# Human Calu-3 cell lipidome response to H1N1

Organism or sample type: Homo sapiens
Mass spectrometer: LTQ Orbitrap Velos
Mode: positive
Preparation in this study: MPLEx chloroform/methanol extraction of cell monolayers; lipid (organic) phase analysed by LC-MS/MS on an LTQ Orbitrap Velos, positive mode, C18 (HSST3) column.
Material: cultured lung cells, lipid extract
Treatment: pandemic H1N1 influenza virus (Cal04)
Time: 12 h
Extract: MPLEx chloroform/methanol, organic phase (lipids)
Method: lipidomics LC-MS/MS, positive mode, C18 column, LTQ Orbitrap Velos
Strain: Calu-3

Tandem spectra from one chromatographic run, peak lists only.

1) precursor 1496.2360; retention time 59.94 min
peak	Ion m/z	height
1	746.675	8
2	747.742	13
3	748.658	100
4	749.614	16
5	750.663	3
6	762.681	15
7	931.728	9
8	1437.192	4

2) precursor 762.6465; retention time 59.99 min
peak	Ion m/z	height
1	184.083	100
2	184.955	16
3	185.959	4
4	296.161	7
5	297.356	6
6	310.165	5
7	315.341	5
8	323.340	26
9	324.392	13
10	476.308	7
11	494.438	4
12	608.802	16
13	617.784	12
14	638.720	13
15	639.609	6
16	719.599	13
17	720.805	9

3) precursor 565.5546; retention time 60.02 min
peak	Ion m/z	height
1	125.168	4
2	169.197	24
3	183.039	34
4	207.262	3
5	211.247	13
6	235.269	4
7	239.289	33
8	249.226	4
9	253.318	38
10	257.247	8
11	263.303	4
12	285.277	4
13	291.337	37
14	297.350	6
15	309.356	100
16	401.113	4
17	547.449	6
18	560.299	3

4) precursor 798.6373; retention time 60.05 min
peak	Ion m/z	height
1	184.036	100
2	532.428	5
3	591.616	5
4	615.745	5
5	738.578	12
6	739.561	68
7	740.358	4

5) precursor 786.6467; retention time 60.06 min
peak	Ion m/z	height
1	184.111	100
2	464.216	4
3	524.369	8
4	663.724	7
5	727.543	34
6	769.968	6

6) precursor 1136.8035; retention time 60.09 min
peak	Ion m/z	height
1	329.853	39
2	498.557	22
3	565.712	54
4	632.725	75
5	650.732	44
6	661.673	31
7	686.943	12
8	796.543	11
9	826.398	21
10	879.729	25
11	881.362	13
12	1019.689	44
13	1050.549	12
14	1064.011	12
15	1080.643	24
16	1097.726	38
17	1105.243	13
18	1119.008	100

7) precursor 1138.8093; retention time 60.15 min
peak	Ion m/z	height
1	234.098	3
2	388.075	6
3	523.104	10
4	531.044	11
5	548.125	22
6	553.021	11
7	574.133	12
8	603.769	8
9	605.475	24
10	651.533	14
11	774.714	17
12	820.606	18
13	823.482	20
14	890.966	11
15	1062.953	18
16	1095.218	12
17	1114.487	9
18	1120.911	100

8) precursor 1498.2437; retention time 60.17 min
peak	Ion m/z	height
1	747.728	3
2	748.678	81
3	749.667	100
4	750.674	25
5	762.686	15
6	763.702	17
7	764.667	5
8	931.795	6
9	932.749	9
10	1438.321	5

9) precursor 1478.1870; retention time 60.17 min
peak	Ion m/z	height
1	692.793	13
2	704.827	16
3	705.776	10
4	718.727	9
5	719.396	11
6	730.617	15
7	732.511	12
8	746.628	36
9	748.564	22
10	760.626	19
11	772.715	27
12	774.752	100
13	788.856	9
14	818.043	9
15	955.779	21
16	957.883	25
17	958.897	35
18	1224.308	13

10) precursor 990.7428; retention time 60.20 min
peak	Ion m/z	height
1	257.148	9
2	311.342	25
3	388.130	37
4	504.567	39
5	591.422	14
6	648.788	13
7	654.726	22
8	667.500	47
9	695.078	13
10	734.230	17
11	778.687	39
12	811.311	24
13	843.733	39
14	862.823	13
15	903.984	23
16	932.996	24
17	936.841	14
18	972.605	100

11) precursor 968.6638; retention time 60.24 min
peak	Ion m/z	height
1	213.077	10
2	290.201	14
3	312.292	17
4	337.335	6
5	614.673	7
6	626.782	66
7	644.790	100
8	645.628	10
9	660.534	30
10	704.285	13
11	758.206	22
12	786.712	9
13	838.568	4
14	869.874	16
15	912.836	12
16	950.907	33

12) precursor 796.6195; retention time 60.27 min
peak	Ion m/z	height
1	264.313	5
2	604.655	6
3	616.650	100
4	618.702	10
5	634.640	45
6	737.594	35

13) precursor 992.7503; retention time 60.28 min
peak	Ion m/z	height
1	311.254	12
2	328.949	14
3	387.968	25
4	389.151	57
5	475.210	12
6	598.514	15
7	605.510	11
8	695.511	15
9	731.590	11
10	809.684	16
11	810.690	18
12	836.828	12
13	896.628	12
14	933.651	74
15	934.733	21
16	974.797	100
17	975.901	28
18	991.205	17

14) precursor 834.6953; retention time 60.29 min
peak	Ion m/z	height
1	388.318	6
2	446.526	7
3	447.459	8
4	531.389	6
5	552.564	6
6	623.649	6
7	635.607	6
8	651.665	79
9	652.639	15
10	662.809	8
11	693.945	20
12	744.402	8
13	747.345	11
14	775.675	100
15	776.740	34
16	791.650	6
17	804.867	16
18	817.080	6

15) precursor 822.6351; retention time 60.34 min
peak	Ion m/z	height
1	184.029	27
2	630.764	3
3	642.690	55
4	644.653	7
5	660.688	25
6	724.691	4
7	763.598	100

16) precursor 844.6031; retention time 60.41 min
peak	Ion m/z	height
1	264.267	22
2	276.168	11
3	399.443	10
4	489.293	11
5	506.251	14
6	508.045	10
7	578.217	10
8	682.667	12
9	703.593	12
10	720.653	15
11	721.561	16
12	785.705	100
13	786.714	27
14	801.578	29
15	808.148	9
16	825.034	14
17	826.849	24
18	836.211	37

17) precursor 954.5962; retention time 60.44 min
peak	Ion m/z	height
1	264.230	5
2	435.308	7
3	492.798	9
4	554.210	4
5	612.668	19
6	614.831	21
7	630.708	100
8	662.714	6
9	666.087	4
10	715.651	4
11	771.940	4
12	792.954	12
13	895.742	7
14	896.486	7
15	897.769	6
16	919.224	12
17	930.317	8
18	942.270	7

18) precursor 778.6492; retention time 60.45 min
peak	Ion m/z	height
1	183.975	18
2	185.132	5
3	186.026	14
4	386.296	4
5	414.371	8
6	415.283	3
7	513.499	4
8	615.924	4
9	616.662	5
10	637.558	8
11	641.652	3
12	654.607	46
13	655.767	6
14	735.563	100

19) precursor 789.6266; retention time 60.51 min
peak	Ion m/z	height
1	184.032	100
2	185.084	14
3	186.043	5
4	381.156	15
5	505.281	21
6	524.444	14
7	551.431	15
8	691.408	24
9	779.458	21
10	789.623	97

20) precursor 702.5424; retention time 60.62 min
peak	Ion m/z	height
1	295.115	21
2	342.294	15
3	364.375	21
4	377.376	32
5	450.208	16
6	604.587	100
7	619.431	20
8	693.255	14
9	699.017	23

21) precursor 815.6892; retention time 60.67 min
peak	Ion m/z	height
1	184.026	100
2	185.026	21
3	186.020	6
4	756.623	4
5	797.758	21

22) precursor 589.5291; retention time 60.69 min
peak	Ion m/z	height
1	149.035	40
2	184.137	38
3	279.296	46
4	292.977	19
5	307.143	28
6	414.239	42
7	503.357	59
8	505.727	71
9	565.284	58
10	571.615	100
11	573.137	55
12	575.169	96
13	585.212	23

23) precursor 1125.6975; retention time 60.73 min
peak	Ion m/z	height
1	561.425	3
2	843.545	4
3	899.427	19
4	954.236	5
5	955.567	93
6	1011.650	100
7	1013.491	3
8	1067.798	20
9	1084.731	4

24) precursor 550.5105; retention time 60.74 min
peak	Ion m/z	height
1	107.049	67
2	108.053	38
3	142.131	15
4	149.060	47
5	150.062	38
6	184.073	100
7	187.827	15
8	271.830	13
9	295.932	17
10	481.024	17

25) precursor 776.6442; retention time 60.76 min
peak	Ion m/z	height
1	183.985	100
2	185.006	32
3	186.018	11
4	635.758	5

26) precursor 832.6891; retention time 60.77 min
peak	Ion m/z	height
1	184.030	37
2	185.019	5
3	359.287	16
4	361.227	13
5	387.333	15
6	446.357	69
7	464.481	5
8	472.345	100
9	474.463	58
10	647.599	24
11	675.583	11
12	683.413	6
13	690.731	9
14	691.859	6
15	773.699	31
16	774.877	10
17	814.580	22
18	823.120	6

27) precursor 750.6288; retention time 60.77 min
peak	Ion m/z	height
1	183.995	100
2	184.992	32
3	185.971	13
4	626.624	8
5	627.685	11
6	653.479	19
7	733.922	3

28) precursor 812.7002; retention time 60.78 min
peak	Ion m/z	height
1	184.112	20
2	605.688	6
3	627.757	8
4	629.769	12
5	650.802	11
6	671.649	6
7	725.607	7
8	753.658	100
9	795.817	5
10	804.422	6

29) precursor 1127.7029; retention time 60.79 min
peak	Ion m/z	height
1	423.355	5
2	565.641	5
3	668.858	9
4	754.430	6
5	836.815	11
6	900.448	12
7	901.582	11
8	956.814	32
9	957.550	68
10	1012.726	30
11	1013.615	100
12	1040.113	8
13	1067.781	13
14	1068.838	27
15	1069.719	55
16	1076.777	5
17	1091.975	5
18	1118.389	7

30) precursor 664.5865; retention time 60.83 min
peak	Ion m/z	height
1	309.350	20
2	311.384	23
3	337.357	3
4	552.481	15
5	607.373	15
6	608.411	100
7	629.703	5
8	646.567	5
9	647.661	11

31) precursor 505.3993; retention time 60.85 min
peak	Ion m/z	height
1	150.128	16
2	351.175	25
3	446.461	100
4	502.121	37
5	503.250	24

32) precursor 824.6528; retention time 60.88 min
peak	Ion m/z	height
1	184.010	100
2	683.694	12
3	765.051	4
4	765.727	19
5	781.707	6

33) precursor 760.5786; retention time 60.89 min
peak	Ion m/z	height
1	184.125	100
2	301.901	5
3	463.191	3
4	473.261	6
5	492.524	3
6	496.341	10
7	522.405	5
8	591.754	5
9	663.690	12
10	684.829	4
11	743.606	8

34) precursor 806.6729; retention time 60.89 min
peak	Ion m/z	height
1	264.273	12
2	278.311	28
3	361.374	18
4	387.319	34
5	392.359	12
6	420.334	92
7	446.417	78
8	464.314	26
9	492.387	37
10	494.426	12
11	626.716	100
12	628.742	12
13	644.687	38
14	660.536	9
15	708.607	12
16	747.741	33
17	763.581	20
18	788.925	22

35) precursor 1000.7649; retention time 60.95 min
peak	Ion m/z	height
1	393.420	4
2	426.333	8
3	532.644	4
4	551.497	9
5	656.788	4
6	658.718	8
7	675.724	11
8	676.805	22
9	738.599	6
10	796.941	6
11	824.749	7
12	837.928	4
13	838.797	7
14	840.087	5
15	940.807	5
16	982.816	26
17	983.951	7
18	1000.755	100

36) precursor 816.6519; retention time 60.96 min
peak	Ion m/z	height
1	184.017	100
2	184.989	14
3	186.039	3
4	632.628	3
5	719.565	13
6	758.850	8

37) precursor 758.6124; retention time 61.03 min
peak	Ion m/z	height
1	183.999	100
2	294.339	6
3	417.205	5
4	439.267	4
5	463.347	3
6	521.569	3
7	534.871	3
8	561.615	5
9	589.653	20
10	590.521	6
11	617.577	6
12	635.873	5
13	741.030	6
14	749.632	10
15	757.004	3

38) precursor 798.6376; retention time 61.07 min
peak	Ion m/z	height
1	184.080	57
2	327.215	5
3	459.409	8
4	530.446	3
5	532.567	5
6	738.629	8
7	739.695	100
8	765.415	5
9	781.605	7

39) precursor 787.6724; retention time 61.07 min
peak	Ion m/z	height
1	183.995	100
2	184.931	7
3	396.458	5
4	402.109	4
5	641.697	3
6	663.625	22
7	728.829	16
8	731.191	8
9	732.590	5
10	769.773	6
11	781.030	4

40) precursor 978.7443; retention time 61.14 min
peak	Ion m/z	height
1	402.368	8
2	633.528	8
3	634.764	14
4	635.823	7
5	637.765	4
6	652.609	5
7	697.563	11
8	725.668	10
9	784.619	5
10	795.051	10
11	796.781	26
12	816.967	6
13	832.579	6
14	840.957	5
15	855.877	26
16	872.634	4
17	958.885	5
18	960.733	100

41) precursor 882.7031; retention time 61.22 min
peak	Ion m/z	height
1	184.050	48
2	476.344	18
3	488.159	29
4	505.553	52
5	591.684	18
6	602.632	19
7	670.657	22
8	672.617	18
9	677.783	16
10	699.738	63
11	718.774	24
12	823.029	51
13	823.698	100
14	824.514	83
15	827.850	26
16	841.289	16
17	853.574	36
18	864.610	59

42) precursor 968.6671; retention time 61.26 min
peak	Ion m/z	height
1	403.302	28
2	516.290	27
3	565.544	44
4	658.407	29
5	725.556	28
6	774.678	29
7	799.968	67
8	837.706	61
9	906.189	39
10	908.527	47
11	909.602	75
12	915.456	42
13	921.870	55
14	926.328	46
15	936.439	31
16	949.915	54
17	950.803	100
18	951.471	48

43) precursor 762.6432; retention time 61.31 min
peak	Ion m/z	height
1	184.039	100
2	185.161	10
3	259.092	4
4	295.099	4
5	322.361	25
6	550.292	7
7	584.609	8
8	616.729	10
9	632.546	4
10	638.749	16
11	639.615	4
12	664.689	6
13	704.372	3
14	744.230	5

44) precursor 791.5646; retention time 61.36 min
peak	Ion m/z	height
1	183.995	100
2	185.053	18
3	294.272	19
4	295.291	19
5	349.386	7
6	350.306	5
7	369.296	7
8	581.531	6
9	591.773	13
10	606.701	17
11	645.548	5
12	667.722	10
13	669.200	6
14	693.543	36
15	732.698	6
16	748.473	8
17	761.547	8
18	783.007	11

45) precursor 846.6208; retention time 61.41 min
peak	Ion m/z	height
1	95.086	6
2	109.102	4
3	119.086	4
4	120.966	22
5	121.101	3
6	125.000	6
7	146.982	62
8	164.008	22
9	184.073	100
10	185.076	11
11	186.077	9
12	397.367	7
13	463.223	3
14	641.585	4
15	663.567	14
16	683.592	4
17	705.578	19
18	787.559	6

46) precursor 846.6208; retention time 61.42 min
peak	Ion m/z	height
1	184.068	3
2	663.582	5
3	705.693	9
4	723.501	5
5	748.629	14
6	787.679	100
7	789.087	5
8	803.647	13
9	846.633	29

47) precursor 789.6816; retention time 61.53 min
peak	Ion m/z	height
1	183.958	79
2	505.196	17
3	552.459	15
4	642.986	33
5	643.791	18
6	644.763	37
7	665.716	67
8	733.384	100
9	734.061	12
10	771.856	37

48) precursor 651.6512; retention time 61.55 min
peak	Ion m/z	height
1	155.102	4
2	196.972	4
3	265.070	4
4	266.279	3
5	269.272	5
6	283.346	7
7	341.374	8
8	381.169	4
9	428.519	4
10	472.448	5
11	587.725	3
12	595.595	6
13	607.425	5
14	621.983	13
15	633.775	100
16	647.364	4

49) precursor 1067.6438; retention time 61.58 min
peak	Ion m/z	height
1	105.123	4
2	131.148	4
3	259.826	5
4	390.036	9
5	469.853	4
6	520.162	5
7	622.008	4
8	674.565	4
9	694.119	5
10	750.235	4
11	774.178	4
12	787.329	25
13	824.482	5
14	843.394	96
15	899.456	100
16	955.518	98
17	1011.583	24
18	1038.460	4

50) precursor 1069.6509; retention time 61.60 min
peak	Ion m/z	height
1	956.458	5
2	957.567	15
3	1012.797	18
4	1013.634	100
5	1014.418	4

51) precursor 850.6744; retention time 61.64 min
peak	Ion m/z	height
1	184.073	87
2	850.675	100

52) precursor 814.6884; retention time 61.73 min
peak	Ion m/z	height
1	184.086	32
2	530.432	4
3	632.084	14
4	632.750	32
5	633.736	27
6	634.672	100
7	636.797	9
8	649.616	7
9	650.601	7
10	651.941	22
11	652.791	29
12	668.765	4
13	754.781	6
14	755.625	10
15	785.175	6

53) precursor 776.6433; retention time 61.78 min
peak	Ion m/z	height
1	183.980	100
2	185.003	32
3	186.004	11
4	591.616	4

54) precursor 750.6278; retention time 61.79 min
peak	Ion m/z	height
1	183.984	100
2	185.017	26
3	185.996	10
4	364.238	7
5	390.230	10
6	732.689	5

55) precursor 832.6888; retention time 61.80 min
peak	Ion m/z	height
1	184.104	58
2	312.691	7
3	329.148	6
4	387.417	9
5	414.142	17
6	446.356	44
7	448.376	98
8	552.478	17
9	566.140	39
10	647.719	16
11	654.492	32
12	709.843	9
13	773.712	100
14	783.432	11
15	789.638	89
16	814.652	11
17	821.130	56

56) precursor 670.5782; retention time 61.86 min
peak	Ion m/z	height
1	151.190	12
2	301.349	23
3	310.375	11
4	329.143	82
5	330.241	26
6	402.771	18
7	542.201	27
8	572.422	15
9	602.415	27
10	612.461	32
11	626.594	100
12	627.578	11
13	628.570	31
14	655.378	40

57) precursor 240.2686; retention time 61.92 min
peak	Ion m/z	height
1	69.006	50
2	83.110	75
3	97.103	82
4	133.020	9
5	149.110	5
6	164.104	13
7	180.105	7
8	181.133	62
9	182.107	4
10	194.185	18
11	205.182	20
12	222.140	100
13	223.147	37

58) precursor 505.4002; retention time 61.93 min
peak	Ion m/z	height
1	184.056	14
2	223.257	42
3	227.110	30
4	252.969	100
5	281.300	22
6	428.336	28
7	487.426	67

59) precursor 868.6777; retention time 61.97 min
peak	Ion m/z	height
1	184.059	100
2	305.010	4
3	420.448	4
4	463.260	5
5	464.267	8
6	490.664	6
7	503.323	24
8	505.314	4
9	508.491	6
10	541.538	11
11	544.339	5
12	584.131	8
13	682.140	6
14	809.693	27
15	849.814	6
16	850.707	6
17	851.830	10
18	858.581	4

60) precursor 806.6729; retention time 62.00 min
peak	Ion m/z	height
1	440.254	4
2	464.426	4
3	492.425	23
4	493.414	8
5	579.520	7
6	623.603	17
7	626.726	12
8	665.622	8
9	674.427	10
10	682.691	22
11	683.670	10
12	708.693	4
13	747.479	94
14	748.703	9
15	763.680	100
16	776.759	16
17	788.633	15
18	797.693	7
